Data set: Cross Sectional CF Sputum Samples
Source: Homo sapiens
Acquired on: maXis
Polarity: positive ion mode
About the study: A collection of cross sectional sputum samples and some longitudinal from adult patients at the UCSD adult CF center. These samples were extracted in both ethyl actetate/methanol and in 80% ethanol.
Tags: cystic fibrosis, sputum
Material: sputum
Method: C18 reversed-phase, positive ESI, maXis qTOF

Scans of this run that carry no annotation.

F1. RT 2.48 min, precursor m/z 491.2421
[
[110.070, 59%]
[183.073, 50%]
[197.103, 94%]
[206.128, 60%]
[214.134, 80%]
[252.107, 59%]
[257.127, 71%]
[266.120, 53%]
[288.712, 50%]
[297.162, 56%]
[323.144, 46%]
[328.212, 48%]
[335.140, 52%]
[380.168, 49%]
[412.194, 60%]
[468.262, 94%]
[469.271, 100%]
[479.235, 66%]
]

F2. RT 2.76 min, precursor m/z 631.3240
[
[155.080, 36%]
[235.143, 18%]
[244.131, 37%]
[283.171, 21%]
[297.157, 24%]
[312.176, 24%]
[338.167, 18%]
[361.205, 21%]
[395.691, 21%]
[409.222, 33%]
[439.229, 20%]
[477.277, 44%]
[496.259, 21%]
[526.295, 35%]
[565.260, 19%]
[575.330, 25%]
[623.352, 100%]
[624.348, 25%]
]

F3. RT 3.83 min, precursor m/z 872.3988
[
[231.168, 38%]
[284.161, 20%]
[415.253, 80%]
[416.258, 32%]
[426.195, 35%]
[502.288, 34%]
[503.294, 23%]
[555.237, 58%]
[561.214, 25%]
[631.330, 27%]
[670.270, 30%]
[741.336, 21%]
[769.331, 100%]
[770.339, 27%]
[776.305, 27%]
[826.344, 33%]
[856.364, 21%]
[864.442, 23%]
]

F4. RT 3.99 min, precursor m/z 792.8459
[
[105.079, 9%]
[126.057, 8%]
[203.791, 9%]
[229.124, 9%]
[229.155, 100%]
[230.158, 28%]
[245.086, 9%]
[263.137, 12%]
[329.115, 9%]
[331.148, 9%]
[472.198, 21%]
[558.211, 9%]
[559.227, 12%]
[563.318, 9%]
[595.776, 9%]
[647.323, 9%]
[699.244, 20%]
[790.433, 10%]
]

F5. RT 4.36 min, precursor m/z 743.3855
[
[64.011, 14%]
[86.100, 14%]
[136.075, 22%]
[175.090, 14%]
[185.142, 15%]
[211.144, 16%]
[215.137, 100%]
[216.143, 21%]
[230.147, 14%]
[263.134, 15%]
[281.157, 19%]
[300.779, 15%]
[417.171, 14%]
[426.200, 14%]
[534.744, 15%]
[535.752, 16%]
[581.295, 14%]
[674.345, 14%]
]

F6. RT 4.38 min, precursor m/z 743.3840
[
[127.087, 17%]
[140.069, 19%]
[179.026, 16%]
[180.212, 19%]
[201.124, 25%]
[212.138, 17%]
[215.136, 100%]
[229.120, 27%]
[235.091, 17%]
[243.128, 19%]
[277.117, 17%]
[313.034, 16%]
[316.113, 18%]
[328.221, 22%]
[358.171, 17%]
[501.072, 17%]
[664.752, 19%]
[676.846, 17%]
]

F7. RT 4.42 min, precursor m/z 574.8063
[
[86.095, 24%]
[92.056, 16%]
[103.061, 18%]
[136.075, 20%]
[169.890, 18%]
[197.127, 16%]
[215.138, 26%]
[222.144, 18%]
[226.120, 17%]
[302.166, 39%]
[312.151, 17%]
[365.676, 20%]
[385.231, 18%]
[441.720, 20%]
[525.770, 17%]
[533.981, 18%]
[568.288, 17%]
[574.809, 100%]
]

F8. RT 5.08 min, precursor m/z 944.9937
[
[135.000, 36%]
[201.138, 36%]
[235.122, 34%]
[322.134, 46%]
[386.242, 36%]
[399.207, 37%]
[450.236, 35%]
[530.272, 34%]
[564.315, 38%]
[635.958, 39%]
[785.454, 39%]
[796.748, 36%]
[858.916, 40%]
[882.638, 34%]
[909.649, 45%]
[938.418, 40%]
[941.947, 41%]
[945.000, 100%]
]

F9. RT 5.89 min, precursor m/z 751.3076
[
[86.095, 13%]
[87.099, 14%]
[94.085, 13%]
[134.996, 12%]
[164.918, 12%]
[271.172, 12%]
[292.946, 12%]
[412.809, 14%]
[437.100, 12%]
[437.191, 100%]
[438.199, 27%]
[441.274, 12%]
[449.252, 16%]
[485.777, 14%]
[552.122, 15%]
[562.970, 13%]
[597.734, 13%]
[598.429, 13%]
]

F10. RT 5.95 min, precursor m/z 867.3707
[
[84.079, 9%]
[86.100, 10%]
[103.057, 11%]
[111.007, 9%]
[233.027, 10%]
[244.254, 9%]
[253.992, 9%]
[332.025, 9%]
[392.192, 10%]
[395.866, 8%]
[401.227, 9%]
[437.194, 16%]
[453.164, 100%]
[454.168, 39%]
[455.166, 8%]
[603.561, 8%]
[708.075, 8%]
[717.293, 10%]
]

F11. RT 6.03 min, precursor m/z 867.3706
[
[134.998, 4%]
[152.985, 4%]
[228.089, 4%]
[312.141, 4%]
[360.057, 4%]
[437.191, 8%]
[438.212, 5%]
[453.166, 100%]
[453.945, 4%]
[454.169, 59%]
[455.168, 10%]
[456.160, 5%]
[473.019, 4%]
[605.555, 5%]
[612.330, 6%]
[631.230, 4%]
[710.748, 5%]
[740.866, 4%]
]

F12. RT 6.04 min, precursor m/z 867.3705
[
[453.166, 100%]
[453.228, 4%]
[454.168, 25%]
[455.167, 15%]
[456.173, 4%]
]

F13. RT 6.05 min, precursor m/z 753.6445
[
[118.870, 8%]
[120.068, 9%]
[136.076, 15%]
[220.152, 8%]
[283.121, 14%]
[295.128, 8%]
[335.180, 8%]
[337.105, 10%]
[343.198, 11%]
[344.201, 7%]
[394.905, 7%]
[403.356, 9%]
[424.888, 7%]
[437.191, 100%]
[438.194, 33%]
[439.196, 18%]
[455.183, 8%]
[613.553, 8%]
]

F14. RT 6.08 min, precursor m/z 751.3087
[
[96.088, 5%]
[101.075, 4%]
[120.052, 4%]
[120.080, 4%]
[121.075, 5%]
[136.075, 12%]
[160.098, 4%]
[187.070, 4%]
[203.119, 4%]
[337.110, 8%]
[436.975, 4%]
[437.143, 5%]
[437.191, 100%]
[437.271, 4%]
[438.193, 27%]
[439.196, 9%]
[439.245, 4%]
[620.186, 4%]
]

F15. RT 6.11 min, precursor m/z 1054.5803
[
[135.961, 8%]
[250.299, 8%]
[253.236, 8%]
[261.122, 11%]
[269.114, 8%]
[308.677, 9%]
[328.056, 8%]
[358.172, 100%]
[358.219, 8%]
[359.165, 29%]
[359.230, 8%]
[437.187, 13%]
[471.258, 12%]
[472.250, 10%]
[473.262, 8%]
[512.268, 8%]
[580.111, 8%]
[977.891, 9%]
]

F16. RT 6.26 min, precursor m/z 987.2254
[
[118.084, 8%]
[120.065, 8%]
[210.968, 7%]
[212.104, 12%]
[341.148, 13%]
[358.169, 100%]
[359.179, 8%]
[437.187, 9%]
[438.194, 7%]
[454.227, 7%]
[471.252, 12%]
[494.319, 8%]
[547.904, 7%]
[568.237, 7%]
[573.005, 8%]
[584.329, 10%]
[705.285, 7%]
[939.589, 9%]
]

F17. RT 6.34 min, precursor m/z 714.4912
[
[86.097, 14%]
[131.012, 17%]
[184.071, 24%]
[253.264, 13%]
[265.251, 14%]
[282.279, 100%]
[283.283, 14%]
[284.290, 14%]
[289.909, 13%]
[298.969, 13%]
[300.239, 16%]
[300.292, 25%]
[311.125, 14%]
[447.035, 13%]
[467.040, 13%]
[527.231, 27%]
[559.133, 15%]
[604.133, 14%]
]

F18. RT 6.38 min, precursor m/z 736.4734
[
[86.108, 11%]
[184.075, 24%]
[184.105, 11%]
[207.108, 9%]
[217.040, 10%]
[261.139, 9%]
[303.111, 10%]
[311.124, 9%]
[319.038, 9%]
[437.192, 100%]
[438.194, 20%]
[439.207, 23%]
[483.248, 9%]
[521.347, 10%]
[523.015, 9%]
[542.330, 16%]
[590.230, 9%]
[591.569, 9%]
]

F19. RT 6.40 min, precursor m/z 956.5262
[
[86.093, 5%]
[104.107, 5%]
[111.114, 6%]
[261.129, 5%]
[305.007, 5%]
[338.274, 5%]
[427.055, 5%]
[483.251, 27%]
[483.326, 5%]
[542.320, 100%]
[543.325, 46%]
[543.432, 5%]
[543.552, 5%]
[544.323, 8%]
[566.325, 9%]
[567.327, 5%]
[656.170, 5%]
[818.272, 5%]
]

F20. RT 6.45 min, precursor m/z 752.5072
[
[99.122, 8%]
[103.043, 7%]
[165.194, 10%]
[225.102, 7%]
[233.109, 10%]
[312.148, 7%]
[334.289, 7%]
[337.101, 26%]
[338.300, 45%]
[339.115, 10%]
[339.307, 8%]
[397.033, 8%]
[435.173, 7%]
[437.190, 100%]
[438.198, 22%]
[507.245, 7%]
[566.313, 10%]
[576.497, 7%]
]

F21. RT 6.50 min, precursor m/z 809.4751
[
[104.109, 9%]
[120.095, 11%]
[184.076, 60%]
[207.013, 10%]
[258.175, 12%]
[283.169, 9%]
[334.758, 8%]
[395.276, 100%]
[396.283, 20%]
[437.191, 96%]
[438.192, 42%]
[440.218, 9%]
[445.212, 10%]
[483.261, 9%]
[520.839, 10%]
[542.328, 11%]
[558.225, 8%]
[619.884, 8%]
]

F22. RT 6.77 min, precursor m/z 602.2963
[
[86.098, 13%]
[95.083, 25%]
[98.983, 13%]
[104.111, 13%]
[139.148, 13%]
[146.984, 60%]
[240.096, 12%]
[302.212, 12%]
[339.285, 46%]
[340.288, 42%]
[463.161, 12%]
[485.260, 100%]
[486.270, 13%]
[486.315, 12%]
[487.269, 20%]
[535.462, 12%]
[544.333, 39%]
[545.338, 14%]
]

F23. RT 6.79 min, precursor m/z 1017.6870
[
[105.112, 9%]
[184.073, 25%]
[184.108, 9%]
[450.699, 10%]
[473.283, 9%]
[478.778, 9%]
[485.266, 16%]
[496.339, 100%]
[497.346, 16%]
[498.345, 17%]
[522.354, 47%]
[523.358, 26%]
[524.370, 11%]
[544.336, 38%]
[545.335, 11%]
[546.331, 12%]
[727.406, 9%]
[1017.692, 28%]
]

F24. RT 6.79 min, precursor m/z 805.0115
[
[104.108, 8%]
[146.982, 8%]
[184.073, 12%]
[209.193, 4%]
[240.096, 4%]
[451.750, 4%]
[485.259, 15%]
[522.352, 8%]
[523.369, 6%]
[536.364, 4%]
[541.332, 4%]
[544.336, 100%]
[544.412, 4%]
[545.343, 30%]
[546.352, 8%]
[547.368, 4%]
[568.336, 4%]
[602.316, 5%]
]

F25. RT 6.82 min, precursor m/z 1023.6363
[
[104.109, 10%]
[184.079, 23%]
[262.161, 8%]
[295.165, 7%]
[335.384, 8%]
[369.083, 9%]
[397.988, 8%]
[485.272, 10%]
[496.333, 13%]
[502.283, 7%]
[518.318, 14%]
[522.350, 13%]
[524.269, 7%]
[544.334, 100%]
[545.340, 42%]
[546.276, 7%]
[547.289, 8%]
[547.349, 9%]
]

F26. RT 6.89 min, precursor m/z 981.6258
[
[104.107, 16%]
[305.288, 8%]
[309.131, 8%]
[361.734, 8%]
[372.885, 12%]
[460.274, 14%]
[506.654, 8%]
[507.303, 9%]
[522.351, 8%]
[544.335, 100%]
[545.343, 18%]
[546.280, 11%]
[546.338, 9%]
[565.387, 8%]
[569.317, 9%]
[590.364, 9%]
[594.341, 8%]
[751.444, 9%]
]

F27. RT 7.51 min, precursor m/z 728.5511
[
[107.030, 14%]
[176.070, 13%]
[184.071, 100%]
[260.108, 12%]
[262.109, 12%]
[307.298, 15%]
[337.103, 12%]
[337.278, 23%]
[339.290, 19%]
[342.049, 12%]
[390.282, 14%]
[393.294, 12%]
[467.381, 13%]
[510.286, 15%]
[531.999, 11%]
[568.857, 12%]
[590.557, 14%]
[621.825, 15%]
]

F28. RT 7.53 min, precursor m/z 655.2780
[
[98.028, 11%]
[101.980, 11%]
[115.055, 11%]
[202.076, 16%]
[225.079, 12%]
[234.122, 30%]
[294.149, 100%]
[294.202, 11%]
[295.156, 40%]
[309.166, 12%]
[316.132, 25%]
[317.135, 16%]
[352.836, 11%]
[393.354, 11%]
[449.250, 11%]
[461.259, 11%]
[469.446, 13%]
[510.298, 41%]
]

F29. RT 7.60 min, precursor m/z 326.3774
[
[74.036, 11%]
[108.847, 5%]
[119.089, 8%]
[120.104, 7%]
[121.099, 7%]
[130.126, 8%]
[140.069, 6%]
[145.964, 8%]
[174.105, 10%]
[182.085, 9%]
[184.205, 15%]
[186.223, 34%]
[187.221, 7%]
[204.004, 6%]
[242.204, 7%]
[243.142, 9%]
[272.303, 5%]
[326.375, 100%]
]

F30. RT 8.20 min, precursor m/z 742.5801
[
[104.851, 8%]
[111.139, 9%]
[120.990, 7%]
[136.010, 8%]
[146.982, 16%]
[183.149, 8%]
[184.072, 100%]
[185.077, 9%]
[213.089, 8%]
[243.946, 7%]
[267.125, 7%]
[274.117, 8%]
[284.019, 8%]
[289.963, 9%]
[528.105, 8%]
[600.084, 9%]
[601.512, 7%]
[605.549, 11%]
]

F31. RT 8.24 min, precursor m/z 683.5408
[
[134.999, 6%]
[173.115, 6%]
[184.070, 6%]
[208.934, 5%]
[245.109, 7%]
[262.970, 8%]
[264.261, 6%]
[352.690, 6%]
[353.265, 100%]
[354.267, 12%]
[354.900, 5%]
[355.269, 11%]
[368.945, 5%]
[393.019, 6%]
[413.262, 6%]
[489.011, 6%]
[498.153, 8%]
[524.898, 7%]
]

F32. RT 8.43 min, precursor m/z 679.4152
[
[176.060, 7%]
[184.071, 38%]
[206.896, 7%]
[219.180, 10%]
[227.144, 7%]
[268.119, 8%]
[293.066, 7%]
[321.165, 7%]
[321.228, 10%]
[322.178, 8%]
[325.204, 7%]
[338.223, 8%]
[349.210, 10%]
[350.215, 16%]
[416.163, 8%]
[662.807, 12%]
[663.472, 9%]
[679.422, 100%]
]

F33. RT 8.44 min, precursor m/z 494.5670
[
[104.006, 18%]
[106.993, 11%]
[136.086, 8%]
[140.063, 8%]
[149.009, 9%]
[184.070, 9%]
[190.016, 9%]
[238.030, 9%]
[242.277, 10%]
[322.348, 15%]
[323.364, 9%]
[339.346, 8%]
[341.355, 12%]
[349.212, 9%]
[361.054, 9%]
[380.277, 9%]
[474.348, 9%]
[494.563, 100%]
]

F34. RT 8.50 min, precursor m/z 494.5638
[
[140.070, 16%]
[242.244, 9%]
[266.093, 7%]
[283.177, 8%]
[285.082, 7%]
[295.056, 7%]
[308.133, 6%]
[322.348, 10%]
[348.874, 7%]
[363.173, 12%]
[365.182, 7%]
[379.280, 11%]
[381.284, 6%]
[389.040, 9%]
[420.282, 7%]
[429.296, 6%]
[475.296, 7%]
[494.565, 100%]
]

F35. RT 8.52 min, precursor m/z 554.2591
[
[109.099, 5%]
[133.086, 5%]
[134.046, 5%]
[184.075, 5%]
[242.291, 5%]
[245.000, 5%]
[270.273, 7%]
[288.118, 6%]
[306.154, 6%]
[308.943, 5%]
[379.285, 6%]
[416.164, 5%]
[419.180, 33%]
[420.184, 11%]
[479.000, 6%]
[542.176, 5%]
[551.016, 5%]
[554.258, 100%]
]

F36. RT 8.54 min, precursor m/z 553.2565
[
[104.061, 3%]
[117.067, 3%]
[119.083, 3%]
[133.058, 3%]
[135.079, 3%]
[159.076, 4%]
[181.107, 3%]
[195.064, 3%]
[230.992, 3%]
[233.027, 3%]
[254.078, 5%]
[375.161, 3%]
[419.184, 10%]
[446.178, 4%]
[538.184, 3%]
[542.246, 4%]
[550.613, 3%]
[553.254, 100%]
]

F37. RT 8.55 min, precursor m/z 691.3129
[
[83.054, 7%]
[124.996, 5%]
[153.059, 4%]
[162.104, 5%]
[163.121, 5%]
[181.022, 5%]
[184.072, 12%]
[185.099, 4%]
[264.138, 5%]
[292.253, 5%]
[335.287, 5%]
[337.104, 5%]
[355.286, 5%]
[370.188, 4%]
[373.169, 5%]
[635.187, 5%]
[644.182, 5%]
[691.313, 100%]
]

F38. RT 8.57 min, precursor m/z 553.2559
[
[111.040, 9%]
[119.087, 11%]
[133.065, 17%]
[176.065, 10%]
[200.791, 12%]
[226.949, 13%]
[229.087, 13%]
[251.064, 12%]
[263.124, 18%]
[283.189, 9%]
[301.245, 9%]
[337.316, 9%]
[419.180, 38%]
[496.136, 9%]
[509.298, 9%]
[550.619, 10%]
[551.380, 8%]
[553.256, 100%]
]

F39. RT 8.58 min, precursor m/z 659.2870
[
[154.082, 7%]
[177.106, 7%]
[227.198, 8%]
[270.979, 8%]
[277.186, 8%]
[278.100, 6%]
[301.133, 11%]
[368.911, 6%]
[387.181, 7%]
[494.592, 9%]
[527.181, 7%]
[582.238, 17%]
[582.276, 11%]
[583.244, 10%]
[583.278, 6%]
[639.318, 15%]
[640.329, 7%]
[659.286, 100%]
]

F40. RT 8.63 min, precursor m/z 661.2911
[
[133.086, 5%]
[147.105, 4%]
[209.112, 4%]
[225.759, 4%]
[321.233, 4%]
[413.217, 4%]
[455.226, 4%]
[455.973, 4%]
[463.123, 4%]
[485.361, 4%]
[528.164, 4%]
[535.407, 3%]
[585.251, 4%]
[590.215, 3%]
[641.319, 3%]
[658.458, 3%]
[659.287, 100%]
[661.292, 11%]
]

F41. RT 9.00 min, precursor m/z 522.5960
[
[133.084, 12%]
[161.131, 13%]
[178.118, 12%]
[184.070, 10%]
[184.885, 15%]
[245.143, 9%]
[270.315, 10%]
[282.320, 11%]
[321.241, 14%]
[322.220, 10%]
[326.729, 10%]
[376.294, 10%]
[377.270, 9%]
[474.408, 10%]
[506.556, 10%]
[508.307, 10%]
[520.317, 10%]
[522.595, 100%]
]

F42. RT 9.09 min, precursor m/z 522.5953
[
[101.061, 9%]
[151.989, 8%]
[167.049, 9%]
[168.032, 9%]
[184.077, 17%]
[200.043, 8%]
[270.311, 11%]
[270.340, 11%]
[271.317, 11%]
[309.282, 12%]
[312.321, 8%]
[325.010, 12%]
[337.108, 8%]
[381.299, 13%]
[386.383, 8%]
[428.284, 10%]
[514.110, 10%]
[522.593, 100%]
]

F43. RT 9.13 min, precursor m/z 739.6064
[
[86.095, 7%]
[113.094, 6%]
[125.000, 7%]
[138.095, 6%]
[184.073, 100%]
[185.076, 18%]
[186.075, 6%]
[337.108, 6%]
[364.294, 7%]
[381.299, 44%]
[382.304, 18%]
[383.306, 7%]
[385.231, 16%]
[415.204, 7%]
[518.215, 6%]
[557.484, 6%]
[682.490, 10%]
[683.499, 6%]
]

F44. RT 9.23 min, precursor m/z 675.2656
[
[86.095, 13%]
[129.089, 15%]
[151.074, 12%]
[184.072, 100%]
[211.048, 13%]
[223.085, 14%]
[265.250, 13%]
[296.085, 13%]
[300.800, 13%]
[304.969, 12%]
[321.133, 12%]
[331.098, 13%]
[361.919, 14%]
[407.142, 31%]
[655.284, 17%]
[655.523, 13%]
[673.566, 13%]
[675.266, 71%]
]

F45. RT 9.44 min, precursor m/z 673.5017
[
[124.086, 16%]
[124.998, 26%]
[127.060, 18%]
[138.058, 23%]
[168.059, 22%]
[184.072, 52%]
[204.893, 17%]
[264.274, 15%]
[319.225, 41%]
[321.236, 18%]
[325.210, 16%]
[375.253, 21%]
[377.297, 16%]
[378.267, 15%]
[382.361, 14%]
[404.911, 14%]
[547.359, 14%]
[673.499, 100%]
]

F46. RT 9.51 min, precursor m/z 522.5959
[
[147.011, 8%]
[152.968, 10%]
[184.073, 10%]
[184.888, 12%]
[197.099, 10%]
[203.142, 10%]
[211.791, 8%]
[231.086, 9%]
[270.315, 29%]
[271.123, 10%]
[280.339, 9%]
[336.186, 10%]
[337.097, 8%]
[409.448, 9%]
[442.871, 11%]
[505.738, 9%]
[506.527, 9%]
[522.599, 100%]
]

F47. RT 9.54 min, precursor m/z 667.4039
[
[127.111, 27%]
[141.015, 21%]
[191.124, 14%]
[201.147, 28%]
[264.264, 19%]
[327.247, 15%]
[328.261, 14%]
[341.155, 56%]
[342.163, 41%]
[344.193, 14%]
[349.229, 18%]
[350.244, 18%]
[467.262, 64%]
[468.273, 23%]
[523.292, 29%]
[621.335, 14%]
[631.575, 14%]
[667.400, 100%]
]

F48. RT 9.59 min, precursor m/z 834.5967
[
[59.924, 20%]
[146.982, 50%]
[184.076, 66%]
[193.910, 23%]
[236.234, 40%]
[237.240, 27%]
[254.246, 28%]
[264.268, 51%]
[341.294, 21%]
[492.478, 100%]
[493.486, 34%]
[651.528, 35%]
[707.519, 26%]
[767.566, 26%]
[775.515, 24%]
[780.565, 21%]
[816.571, 23%]
[834.602, 22%]
]

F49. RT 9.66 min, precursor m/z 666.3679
[
[138.062, 9%]
[144.064, 10%]
[147.120, 10%]
[217.080, 10%]
[223.043, 10%]
[239.047, 14%]
[271.210, 14%]
[279.114, 30%]
[335.172, 23%]
[433.142, 13%]
[453.123, 19%]
[509.184, 28%]
[565.247, 23%]
[621.311, 100%]
[622.315, 45%]
[622.403, 14%]
[623.307, 23%]
[625.336, 10%]
]

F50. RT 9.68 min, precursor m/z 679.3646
[
[271.206, 39%]
[279.116, 26%]
[321.239, 39%]
[322.241, 22%]
[335.177, 52%]
[377.263, 36%]
[378.266, 18%]
[509.185, 96%]
[510.190, 34%]
[565.251, 56%]
[621.310, 54%]
[643.290, 50%]
[675.311, 19%]
[675.515, 38%]
[676.347, 36%]
[676.518, 100%]
[677.332, 21%]
[677.524, 47%]
]

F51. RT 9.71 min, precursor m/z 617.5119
[
[173.034, 9%]
[187.114, 9%]
[215.143, 23%]
[223.052, 43%]
[223.111, 10%]
[242.752, 9%]
[243.181, 15%]
[271.205, 30%]
[279.115, 51%]
[297.124, 11%]
[335.175, 25%]
[335.251, 15%]
[337.268, 13%]
[377.080, 11%]
[453.123, 43%]
[454.132, 11%]
[509.183, 100%]
[615.578, 9%]
]

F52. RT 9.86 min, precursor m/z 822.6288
[
[86.098, 9%]
[106.055, 9%]
[146.985, 9%]
[184.072, 100%]
[191.143, 10%]
[244.119, 9%]
[341.303, 10%]
[441.269, 8%]
[463.230, 10%]
[464.218, 9%]
[485.701, 9%]
[532.401, 10%]
[754.579, 9%]
[756.544, 14%]
[758.560, 9%]
[765.491, 9%]
[819.603, 11%]
[820.528, 12%]
]

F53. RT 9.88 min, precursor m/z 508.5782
[
[128.142, 9%]
[145.935, 10%]
[151.003, 13%]
[152.003, 11%]
[168.039, 18%]
[175.032, 21%]
[184.897, 11%]
[215.148, 8%]
[221.153, 10%]
[240.265, 9%]
[254.276, 11%]
[280.259, 9%]
[284.344, 12%]
[285.176, 10%]
[310.976, 9%]
[434.323, 9%]
[489.327, 10%]
[508.580, 100%]
]

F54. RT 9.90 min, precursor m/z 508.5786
[
[151.012, 11%]
[168.065, 11%]
[172.112, 15%]
[173.097, 11%]
[175.056, 10%]
[181.951, 12%]
[235.198, 11%]
[240.299, 14%]
[248.096, 10%]
[254.288, 11%]
[257.304, 13%]
[263.953, 13%]
[287.305, 13%]
[301.207, 11%]
[304.802, 12%]
[388.209, 11%]
[437.249, 11%]
[508.578, 100%]
]

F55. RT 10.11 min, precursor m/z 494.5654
[
[85.101, 4%]
[130.935, 4%]
[154.885, 3%]
[158.018, 3%]
[184.892, 4%]
[213.049, 4%]
[253.188, 3%]
[268.293, 3%]
[269.065, 3%]
[270.317, 5%]
[333.312, 3%]
[381.332, 4%]
[405.227, 4%]
[445.368, 4%]
[464.686, 4%]
[466.540, 4%]
[492.535, 3%]
[494.565, 100%]
]

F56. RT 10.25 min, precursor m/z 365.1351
[
[133.099, 61%]
[147.129, 50%]
[162.053, 62%]
[168.037, 61%]
[218.911, 56%]
[231.070, 56%]
[238.109, 100%]
[238.140, 61%]
[244.781, 53%]
[246.127, 56%]
[305.173, 75%]
[306.146, 71%]
[306.170, 57%]
[306.873, 79%]
[315.161, 51%]
[332.857, 78%]
[352.380, 57%]
[363.201, 79%]
]

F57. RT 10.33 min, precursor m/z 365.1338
[
[80.948, 100%]
[145.113, 96%]
[147.011, 57%]
[162.051, 68%]
[176.065, 71%]
[192.030, 49%]
[196.870, 53%]
[196.990, 40%]
[198.222, 62%]
[233.112, 88%]
[233.133, 61%]
[284.241, 75%]
[284.298, 47%]
[298.172, 69%]
[313.073, 43%]
[321.137, 61%]
[346.184, 57%]
[350.279, 70%]
]

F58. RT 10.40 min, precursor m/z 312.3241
[
[82.946, 12%]
[97.099, 11%]
[104.012, 12%]
[105.030, 10%]
[125.084, 9%]
[131.086, 12%]
[149.074, 11%]
[176.062, 12%]
[212.112, 13%]
[228.151, 9%]
[229.137, 10%]
[230.110, 9%]
[253.121, 10%]
[272.143, 11%]
[293.143, 11%]
[296.132, 10%]
[297.135, 9%]
[312.325, 100%]
]

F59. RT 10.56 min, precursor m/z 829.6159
[
[121.104, 22%]
[134.996, 24%]
[184.072, 35%]
[212.043, 24%]
[226.953, 24%]
[269.995, 23%]
[288.948, 21%]
[289.966, 22%]
[343.025, 26%]
[401.797, 20%]
[430.919, 21%]
[492.369, 21%]
[531.363, 31%]
[596.777, 21%]
[606.779, 21%]
[613.890, 23%]
[681.919, 21%]
[829.615, 100%]
]

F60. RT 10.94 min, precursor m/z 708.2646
[
[96.920, 11%]
[152.969, 11%]
[184.076, 11%]
[206.897, 13%]
[233.025, 11%]
[272.701, 11%]
[333.062, 12%]
[369.107, 12%]
[481.066, 11%]
[523.398, 11%]
[667.239, 100%]
[668.241, 78%]
[668.340, 11%]
[669.232, 76%]
[670.239, 11%]
[671.252, 15%]
[685.238, 16%]
[686.253, 11%]
]
